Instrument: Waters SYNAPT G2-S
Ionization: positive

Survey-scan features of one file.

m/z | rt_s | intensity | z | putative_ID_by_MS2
209.129 | 123 | 1.9e4 | - |
277.118 | 123 | 1.4e4 | - |
154.087 | 123 | 1.3e4 | - |
250.144 | 123 | 1.3e4 | - |
190.050 | 127 | 1.3e5 | - |
295.129 | 127 | 7.3e4 | - |
162.055 | 127 | 6.0e4 | - |
166.087 | 127 | 4.9e4 | - |
271.060 | 127 | 4.6e4 | - |
206.118 | 127 | 4.0e4 | - |
186.058 | 127 | 3.5e4 | - |
235.108 | 127 | 3.3e4 | - |
359.132 | 127 | 3.0e4 | - |
172.040 | 127 | 2.6e4 | - |
125.097 | 127 | 2.6e4 | - |
155.071 | 127 | 1.4e4 | - |
263.139 | 132 | 1.2e5 | - |
147.044 | 132 | 4.1e4 | - |
223.097 | 132 | 4.1e4 | - |
181.086 | 132 | 3.5e4 | - |
241.106 | 132 | 3.0e4 | - |
134.061 | 132 | 2.3e4 | - |
272.093 | 132 | 2.0e4 | - |
244.155 | 132 | 1.7e4 | - |
317.119 | 132 | 1.4e4 | - |
208.097 | 136 | 1.3e5 | - |
239.139 | 136 | 1.1e5 | - |
236.092 | 136 | 9.4e4 | - |
197.129 | 136 | 7.6e4 | - |
263.103 | 136 | 5.4e4 | - |
130.066 | 136 | 3.9e4 | - |
254.102 | 136 | 3.9e4 | - |
191.107 | 136 | 2.9e4 | - |
283.165 | 136 | 2.3e4 | - |
164.071 | 136 | 1.9e4 | - |
178.087 | 136 | 1.7e4 | - |
130.050 | 136 | 1.6e4 | - |
158.061 | 136 | 1.4e4 | - |
259.109 | 136 | 1.4e4 | - |
220.062 | 136 | 1.3e4 | - |
131.086 | 136 | 1.3e4 | - |
118.066 | 141 | 5.8e5 | - |
255.065 | 141 | 5.3e5 | - | C15H11O4+
251.139 | 141 | 6.6e4 | - |
387.162 | 141 | 4.1e4 | - |
123.045 | 141 | 2.8e4 | - |
177.055 | 141 | 2.8e4 | - |
413.177 | 141 | 2.6e4 | - |
270.134 | 141 | 2.0e4 | - |
149.097 | 141 | 1.6e4 | - |
177.091 | 141 | 1.4e4 | - |
192.139 | 141 | 1.4e4 | - |
401.141 | 141 | 1.3e4 | - |
393.209 | 141 | 1.3e4 | - |
521.256 | 145 | 7.3e4 | 1 |
319.126 | 145 | 5.5e4 | - |
279.134 | 145 | 5.2e4 | - |
237.124 | 145 | 2.2e4 | - |
627.318 | 145 | 2.2e4 | - |
207.138 | 145 | 2.0e4 | - |
189.127 | 145 | 1.8e4 | - |
343.136 | 145 | 1.8e4 | - |
437.235 | 145 | 1.8e4 | 1 |
195.100 | 145 | 1.7e4 | - |
567.261 | 145 | 1.7e4 | 1 |
641.297 | 145 | 1.4e4 | - |
377.177 | 145 | 1.4e4 | - |
537.229 | 145 | 1.3e4 | - |
366.154 | 150 | 8.9e5 | - |
146.060 | 150 | 7.4e5 | - | C9H8NO+
433.112 | 150 | 1.3e5 | - |
297.144 | 150 | 1.2e5 | 1 |
190.123 | 150 | 1.1e5 | - |
371.131 | 150 | 8.9e4 | 1 |
481.261 | 150 | 4.8e4 | 1 |
255.134 | 150 | 3.5e4 | - |
421.204 | 150 | 2.5e4 | 1 |
240.122 | 150 | 2.2e4 | - |
251.088 | 150 | 1.8e4 | - |
261.123 | 150 | 1.7e4 | - |
174.055 | 150 | 1.7e4 | - |
192.066 | 150 | 1.4e4 | - |
497.235 | 150 | 1.4e4 | 1 |
428.189 | 154 | 1.4e6 | - |
188.075 | 154 | 1.3e6 | - |
226.144 | 154 | 4.1e5 | - |
180.102 | 154 | 1.4e5 | - |
172.097 | 154 | 1.3e5 | - |
208.097 | 154 | 6.7e4 | - |
109.102 | 154 | 6.2e4 | - |
445.166 | 154 | 3.9e4 | - |
151.112 | 154 | 3.2e4 | - |
123.117 | 154 | 3.0e4 | - |
170.081 | 154 | 2.8e4 | - |
194.081 | 154 | 2.7e4 | - |
150.092 | 154 | 2.3e4 | - |
671.344 | 154 | 2.0e4 | 1 |
685.323 | 154 | 1.7e4 | - |
126.092 | 154 | 1.6e4 | - |
162.092 | 154 | 1.4e4 | - |
135.045 | 154 | 1.3e4 | - |
182.129 | 157 | 5.5e5 | - |
565.282 | 157 | 1.6e5 | 1 |
592.296 | 157 | 1.1e5 | - | C28H42N5O9+
225.110 | 157 | 4.4e4 | - |
560.326 | 157 | 2.8e4 | - |
581.255 | 157 | 2.6e4 | - |
543.300 | 157 | 2.5e4 | - |
329.156 | 157 | 1.9e4 | - |
249.110 | 157 | 1.7e4 | - |
579.261 | 157 | 1.7e4 | - |
255.120 | 157 | 1.4e4 | - |
130.066 | 162 | 1.1e6 | - |
257.081 | 162 | 4.2e5 | - | Dihydrodaidzein, C15H12O4 [M+H]+
319.126 | 162 | 7.9e4 | - |
344.207 | 162 | 5.0e4 | - |
505.225 | 162 | 5.0e4 | 1 |
611.287 | 162 | 3.1e4 | 1 |
341.120 | 162 | 2.5e4 | - |
625.267 | 162 | 1.6e4 | 1 |
211.094 | 162 | 1.5e4 | - |
271.060 | 166 | 7.0e5 | - |
196.095 | 166 | 1.6e5 | - |
252.121 | 166 | 7.6e4 | - |
469.073 | 166 | 5.6e4 | - |
715.370 | 166 | 2.7e4 | 1 |
729.349 | 166 | 2.0e4 | - |
307.115 | 166 | 1.8e4 | - |
373.146 | 166 | 1.6e4 | - |
256.154 | 166 | 1.5e4 | - |
551.230 | 166 | 1.4e4 | 1 |
238.105 | 171 | 1.2e5 | - |
357.152 | 171 | 9.4e4 | 1 |
207.065 | 171 | 8.5e4 | - |
440.188 | 171 | 6.3e4 | - |
216.123 | 171 | 5.8e4 | 1 |
465.230 | 171 | 5.1e4 | 1 |
195.100 | 171 | 3.3e4 | - |
211.131 | 171 | 1.8e4 | - |
355.172 | 171 | 1.6e4 | - |
160.076 | 171 | 1.4e4 | - |
609.308 | 175 | 2.3e5 | 1 |
239.126 | 175 | 1.0e5 | - |
604.353 | 175 | 4.5e4 | - |
780.591 | 175 | 3.2e4 | - |
780.791 | 175 | 3.1e4 | - |
587.326 | 175 | 3.0e4 | - |
780.993 | 175 | 2.6e4 | - |
397.146 | 175 | 2.2e4 | - |
181.123 | 175 | 1.9e4 | - |
297.167 | 175 | 1.8e4 | 1 |
253.104 | 175 | 1.6e4 | - |
781.192 | 175 | 1.3e4 | - |
241.105 | 180 | 1.4e5 | - |
186.113 | 180 | 1.1e5 | - |
266.137 | 180 | 7.4e4 | - |
226.144 | 180 | 6.0e4 | 1 |
385.146 | 180 | 5.9e4 | - |
248.126 | 180 | 5.0e4 | - |
655.313 | 180 | 3.2e4 | 1 |
425.177 | 180 | 3.2e4 | - |
359.167 | 180 | 3.1e4 | - |
623.288 | 180 | 2.0e4 | - |
759.396 | 180 | 1.9e4 | 1 |
669.293 | 180 | 1.9e4 | 1 |
773.376 | 180 | 1.4e4 | 1 |
609.235 | 180 | 1.3e4 | - |
627.282 | 180 | 1.3e4 | - |
373.147 | 184 | 3.1e5 | - |
197.116 | 184 | 5.2e4 | - |
178.087 | 184 | 3.7e4 | - |
369.152 | 184 | 2.8e4 | 1 |
236.168 | 184 | 2.8e4 | 1 |
132.081 | 184 | 1.6e4 | - |
549.251 | 187 | 1.3e5 | 1 |
267.138 | 187 | 8.8e4 | - |
327.178 | 187 | 5.6e4 | 1 |
544.295 | 187 | 2.0e4 | 1 |
565.225 | 187 | 1.6e4 | 1 |
421.146 | 187 | 1.3e4 | - |
252.121 | 192 | 1.3e5 | - |
109.102 | 192 | 7.3e4 | - |
225.110 | 192 | 2.5e4 | - |
595.256 | 192 | 1.9e4 | 1 |
426.177 | 192 | 1.9e4 | - |
803.422 | 192 | 1.7e4 | 1 |
212.128 | 192 | 1.6e4 | - |
313.162 | 192 | 1.5e4 | - |
653.334 | 196 | 3.5e5 | 1 |
264.121 | 196 | 9.9e4 | 1 |
242.139 | 196 | 9.7e4 | 1 |
105.070 | 196 | 8.6e4 | - |
270.080 | 196 | 7.5e4 | - | C12H16NO4S+
133.065 | 196 | 5.4e4 | - |
208.097 | 196 | 5.0e4 | - |
234.149 | 196 | 4.9e4 | - |
699.339 | 196 | 3.6e4 | 1 |
277.047 | 196 | 3.6e4 | - |
447.091 | 196 | 3.5e4 | - |
282.131 | 196 | 2.5e4 | - |
